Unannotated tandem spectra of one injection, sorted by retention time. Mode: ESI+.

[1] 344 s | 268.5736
(98.9828 3674)
(101.0925 3132)
(105.0318 2289)
(151.0400 5541)
(223.0179 2832)
(229.0850 9398)
(256.0011 2710)
(257.0295 3554)
(257.0634 3674)
(266.0684 9999)

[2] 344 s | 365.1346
(155.1016 3999)
(212.8612 4072)
(218.0142 3928)
(284.8979 4929)
(319.0247 7211)
(321.0351 4143)
(324.0383 4499)
(342.0546 5571)
(349.1921 3999)
(365.1328 9999)

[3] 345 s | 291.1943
(124.0181 3891)
(127.1436 5102)
(133.0661 3960)
(163.0670 3825)
(179.0697 6645)
(223.0060 3757)
(251.0690 9999)
(257.0072 4025)
(269.0225 4160)
(269.0746 3757)

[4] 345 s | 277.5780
(124.9852 9999)
(152.0443 8799)
(229.0823 8676)
(230.1577 6868)
(233.1289 6868)
(235.1335 9161)
(238.9317 9161)
(258.0153 6506)
(266.0699 8916)
(267.0290 8916)

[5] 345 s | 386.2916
(182.0803 9999)
(183.0663 4035)
(184.0650 3801)
(201.0895 4970)
(230.0976 4328)
(257.1700 3742)
(274.1678 5849)
(284.8511 3742)
(320.0364 4328)
(386.2897 6723)

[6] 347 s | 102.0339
(79.0169 4836)
(88.0234 9999)
(97.0287 2654)
(100.0300 2473)

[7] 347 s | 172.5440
(90.9014 6332)
(97.1031 2778)
(97.9906 5224)
(114.9581 4443)
(125.9630 3444)
(131.9267 5224)
(149.8657 1111)
(150.0118 9999)
(153.9724 6889)

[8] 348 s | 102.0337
(87.9555 7397)
(88.0224 7602)
(89.9127 2605)
(97.0275 9999)
(98.0299 1250)

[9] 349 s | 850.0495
(340.9316 2837)
(476.9470 2612)
(528.2729 2478)
(544.9707 2522)
(563.9659 2297)
(598.6641 2342)
(736.0696 3603)
(737.0678 2568)
(807.9983 9999)
(850.0533 5043)

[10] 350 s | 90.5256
(79.0181 2051)
(80.3081 5512)
(87.0035 8075)
(88.0230 9999)

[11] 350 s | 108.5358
(78.0000 4255)
(87.0071 3669)
(97.5169 2447)
(98.5108 9999)

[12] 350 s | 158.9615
(98.9869 6854)
(111.9449 7999)
(123.0813 9999)
(135.9714 8427)
(158.9605 7713)

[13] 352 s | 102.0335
(79.0192 8749)
(84.9610 4206)
(88.0222 9999)
(97.0286 8183)
(102.0362 6591)

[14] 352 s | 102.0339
(79.0004 1363)
(79.0169 8847)
(84.9610 1817)
(88.0226 9999)
(91.0264 1748)
(97.0266 4790)

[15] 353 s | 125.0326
(105.9302 4789)
(106.0059 9296)
(113.0392 9999)
(125.0319 9156)

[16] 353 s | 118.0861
(117.8859 1528)
(118.0855 9999)

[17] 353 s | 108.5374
(87.0015 8998)
(87.0498 3857)
(97.0247 9999)
(98.9097 2715)

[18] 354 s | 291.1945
(89.0627 6186)
(101.0605 4172)
(107.0709 3740)
(142.9505 2878)
(161.0642 4675)
(162.0684 2878)
(163.0620 3022)
(179.0723 9999)
(180.0735 4245)
(251.0623 3813)

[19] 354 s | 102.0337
(79.0198 4641)
(88.0245 9999)
(94.0595 4160)
(97.0267 3679)

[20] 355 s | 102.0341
(78.9827 1875)
(79.0157 4738)
(84.9574 2605)
(88.0226 9999)
(91.0297 3386)
(91.9449 1459)
(93.1095 886)
(97.0297 4323)

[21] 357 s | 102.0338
(79.0164 7363)
(79.9877 1099)
(88.0222 9999)
(88.0675 3571)
(97.0273 9447)

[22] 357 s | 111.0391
(88.0227 5170)
(90.0071 1207)
(92.9408 3276)
(96.0072 6035)
(97.0287 4741)
(98.0103 5346)
(98.9415 2844)
(99.0114 9999)
(109.0404 7240)

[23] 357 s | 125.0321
(81.0169 8972)
(102.0262 9999)
(125.0321 9264)

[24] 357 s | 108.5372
(87.0036 8998)
(94.0519 1500)
(95.0106 7001)
(98.0133 9999)

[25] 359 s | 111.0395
(79.0174 7460)
(87.0026 8017)
(88.0245 5078)
(96.0091 5795)
(96.9973 5873)
(99.0136 9999)
(100.0121 2142)
(102.0302 5000)
(106.0326 4841)

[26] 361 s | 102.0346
(79.0181 4414)
(84.9556 3034)
(88.0230 9379)
(97.0295 9999)
(100.0320 4274)

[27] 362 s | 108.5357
(84.8805 3750)
(87.0035 9999)
(95.0125 8075)
(95.0338 7978)
(102.9802 4038)

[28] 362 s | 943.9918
(125.0364 1671)
(220.9653 1304)
(227.1966 1529)
(361.8877 1304)
(491.7121 1304)
(535.1119 1304)
(565.9550 1501)
(637.2651 1416)
(668.2145 1557)
(943.9790 9999)

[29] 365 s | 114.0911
(82.3680 1209)
(114.0919 9999)

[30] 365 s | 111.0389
(77.9980 5039)
(88.0207 8637)
(96.0441 2561)
(97.0268 9999)
(98.0062 5122)
(99.0140 7841)
(108.0213 5361)
(109.0195 4079)

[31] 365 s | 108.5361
(87.0035 9457)
(96.0110 6215)
(97.0286 7162)
(98.0161 9999)

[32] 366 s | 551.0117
(115.9620 5800)
(133.9666 4504)
(161.0097 5571)
(175.9860 4350)
(439.2521 4350)
(451.4897 5341)
(487.1602 4350)
(519.0018 5341)
(526.9973 9999)
(527.5009 5112)

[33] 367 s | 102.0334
(78.9580 1106)
(79.0180 2401)
(88.0229 9999)
(89.0196 981)
(97.0280 2986)
(100.0353 1608)

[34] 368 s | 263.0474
(107.0689 1432)
(122.0184 2558)
(138.9927 2966)
(139.0720 1305)
(140.0004 1791)
(151.0377 6215)
(187.1553 1432)
(247.2289 2071)
(254.1092 1329)
(263.0474 9999)

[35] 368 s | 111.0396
(87.0113 4018)
(88.0283 3186)
(96.0101 3134)
(98.4891 2942)
(98.5111 6127)
(99.5122 3576)
(99.5329 9999)
(99.7499 1471)
(107.5137 2646)
(108.5344 3332)

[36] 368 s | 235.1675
(176.9765 2583)
(194.9477 1181)
(194.9813 1882)
(202.0758 2176)
(207.1259 2510)
(235.1715 9999)

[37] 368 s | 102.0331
(79.0185 2954)
(84.0109 1946)
(88.0235 9999)
(88.0507 1040)
(97.0291 2450)

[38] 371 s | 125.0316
(84.9591 6987)
(104.0338 9999)
(111.1239 7397)
(125.0287 4931)

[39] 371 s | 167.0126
(82.0237 4226)
(84.9595 9999)
(107.0482 5000)
(125.9864 5209)
(126.0431 3803)
(135.1403 3098)
(139.0155 1056)
(143.9953 4155)
(145.0042 4719)
(151.9388 423)

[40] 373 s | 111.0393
(88.0226 9999)
(90.0032 4572)
(91.0283 2325)
(96.0110 4807)
(97.0051 5195)
(97.0276 4340)
(99.0115 4419)
(99.0284 4419)
(108.0192 5502)
(109.0050 4572)

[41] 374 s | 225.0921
(135.0450 6860)
(161.0970 7328)
(202.0747 9999)
(203.0777 2434)
(205.9973 2639)
(206.9914 2492)
(207.0629 2317)
(211.0822 4077)
(214.0818 3606)
(215.0746 2522)

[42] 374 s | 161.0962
(87.0443 834)
(97.9709 684)
(105.0686 862)
(115.9578 1026)
(146.0760 862)
(150.0678 424)
(151.1070 711)
(158.0994 643)
(161.0968 9999)

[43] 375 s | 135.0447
(93.8727 651)
(118.8572 938)
(122.1261 1135)
(125.0612 1014)
(135.0437 9999)

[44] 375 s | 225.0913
(135.0438 7641)
(161.0966 5722)
(192.0635 3188)
(202.0392 3581)
(202.0770 9213)
(205.9940 3625)
(207.9795 3449)
(211.0813 9999)
(212.9950 3711)
(223.0880 2883)

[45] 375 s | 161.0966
(84.9611 3977)
(86.0623 2369)
(103.0792 2490)
(105.0699 2571)
(125.9854 2289)
(141.9565 1205)
(161.0966 9999)

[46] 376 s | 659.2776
(308.9513 2068)
(339.0442 2106)
(349.1188 9999)
(366.1401 2256)
(385.1298 2030)
(404.1539 2030)
(497.1322 2444)
(532.1829 2330)
(581.1287 2180)
(635.5660 2968)

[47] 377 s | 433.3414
(194.9367 946)
(276.8690 965)
(304.2035 1042)
(313.2044 1158)
(321.2133 1467)
(322.2169 1081)
(349.1184 965)
(395.9609 946)
(423.6569 1139)
(433.3409 9999)

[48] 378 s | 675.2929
(173.0422 1234)
(303.0672 1527)
(308.1062 1046)
(365.1367 9999)
(366.1359 1067)
(366.1971 1568)
(396.1151 1318)
(409.2231 1213)
(569.6981 1130)
(617.0538 1067)

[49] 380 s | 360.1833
(105.0348 5000)
(106.0367 4121)
(126.0991 2600)
(163.0763 9999)
(164.0796 2120)
(286.1178 2159)
(299.1964 2080)
(313.1056 2320)
(324.2128 2199)
(341.1630 2240)

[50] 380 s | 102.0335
(79.0163 4472)
(85.0655 4299)
(88.0245 9999)
(91.0227 4299)
(97.0287 6401)

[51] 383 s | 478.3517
(135.0444 5239)
(137.1329 5239)
(139.0790 4841)
(252.1260 5478)
(272.9825 5239)
(288.1965 5634)
(306.2031 9999)
(351.1416 5556)
(460.3401 5634)
(461.3429 8173)

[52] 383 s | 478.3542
(120.0451 9999)
(228.1837 2678)
(256.1746 3662)
(285.1196 2795)
(288.2009 3149)
(290.2244 2597)
(306.2037 3818)
(309.2201 2597)
(421.2457 2717)
(460.3427 2717)

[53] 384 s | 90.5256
(79.0167 3034)
(82.0040 2986)
(88.0235 9999)
(88.5437 1542)

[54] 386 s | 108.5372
(87.0044 2246)
(87.5067 1053)
(89.5079 2281)
(89.5511 421)
(97.5129 2422)
(98.5138 9999)
(106.9598 2281)
(108.5385 2457)

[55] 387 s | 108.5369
(87.0035 1999)
(89.5068 2324)
(97.5177 3300)
(97.7958 604)
(98.0161 1395)
(98.5120 9999)
(105.0136 2512)

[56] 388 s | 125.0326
(105.9344 2451)
(125.0305 9999)

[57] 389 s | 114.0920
(112.0038 3935)
(114.0901 9999)

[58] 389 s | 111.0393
(79.0216 3486)
(87.0041 9999)
(88.0264 3178)
(90.0061 3794)
(97.0071 3845)
(97.0286 3076)
(97.9551 1948)
(98.0063 2871)
(99.0148 3537)
(106.0326 3640)

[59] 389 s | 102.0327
(79.0171 9999)
(88.0238 5331)
(96.8955 815)
(97.0282 5629)
(98.0279 5039)
(99.9047 815)

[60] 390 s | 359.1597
(150.1335 2610)
(216.1018 2301)
(235.1001 2700)
(299.1586 2654)
(301.1393 5000)
(301.1720 3274)
(314.9974 2964)
(317.2171 3098)
(321.0633 2744)
(359.1568 9999)

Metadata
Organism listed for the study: Homo sapiens
Instrument: maXis
Material: personal beauty product
Method: UPLC-Q-TOF maXis positive mode
Project: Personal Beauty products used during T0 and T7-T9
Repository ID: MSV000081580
